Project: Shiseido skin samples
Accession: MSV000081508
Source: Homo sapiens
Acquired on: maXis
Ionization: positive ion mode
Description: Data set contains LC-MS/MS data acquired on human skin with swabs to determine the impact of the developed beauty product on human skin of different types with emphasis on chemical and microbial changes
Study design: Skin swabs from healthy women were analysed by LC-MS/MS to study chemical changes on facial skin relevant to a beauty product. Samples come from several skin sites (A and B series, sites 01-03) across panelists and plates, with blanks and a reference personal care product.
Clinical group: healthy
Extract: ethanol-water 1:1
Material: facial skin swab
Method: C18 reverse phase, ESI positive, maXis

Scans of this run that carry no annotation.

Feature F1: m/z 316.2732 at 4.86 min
300.278  4%,
299.276  6%,
298.277  37%,
281.266  25%,
280.263  100%,
278.248  9%,
263.234  3%,
250.254  16%,
214.214  4%,
197.189  5%

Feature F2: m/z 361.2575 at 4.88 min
359.286  2%,
227.218  18%,
226.215  100%

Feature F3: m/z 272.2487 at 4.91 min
255.252  9%,
255.221  3%,
254.247  100%,
236.234  11%,
232.085  3%,
216.954  6%,
184.176  4%,
183.185  5%,
159.965  4%,
111.095  3%

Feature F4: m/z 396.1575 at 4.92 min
380.160  6%,
379.165  13%,
378.399  5%,
378.163  100%,
363.020  3%,
360.148  26%,
341.234  3%,
177.118  4%,
151.091  3%,
137.103  4%

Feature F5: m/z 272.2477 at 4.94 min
265.161  23%,
265.071  15%,
255.135  10%,
254.962  12%,
254.254  100%,
236.256  20%,
224.232  37%,
134.100  29%

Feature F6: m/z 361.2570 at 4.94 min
359.247  18%,
359.202  8%,
323.120  9%,
276.945  7%,
228.227  7%,
227.222  14%,
227.059  7%,
226.217  100%,
226.179  8%,
200.077  6%

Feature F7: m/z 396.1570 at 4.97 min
380.154  59%,
378.377  39%,
378.159  100%,
343.218  32%,
320.201  38%,
307.081  38%,
283.899  34%,
167.039  44%,
166.086  66%,
129.101  36%

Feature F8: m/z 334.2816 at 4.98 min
332.271  45%,
332.178  38%,
316.286  100%,
294.180  58%,
282.891  51%,
261.872  52%,
245.901  52%,
216.070  61%,
121.067  61%,
109.104  58%

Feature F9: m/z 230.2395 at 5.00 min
228.266  100%,
212.240  36%,
206.981  24%

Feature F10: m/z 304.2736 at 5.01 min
286.312  34%,
286.274  100%,
285.134  31%,
269.251  29%,
268.264  60%,
256.263  28%,
251.249  30%,
232.118  27%,
204.921  23%,
200.891  39%

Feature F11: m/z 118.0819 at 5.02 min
118.084  100%,
118.037  13%,
117.058  11%

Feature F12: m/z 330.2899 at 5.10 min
330.293  18%,
317.111  10%,
312.286  34%,
295.282  25%,
294.282  100%,
292.257  13%,
265.225  10%,
264.252  9%,
191.031  10%,
118.080  10%
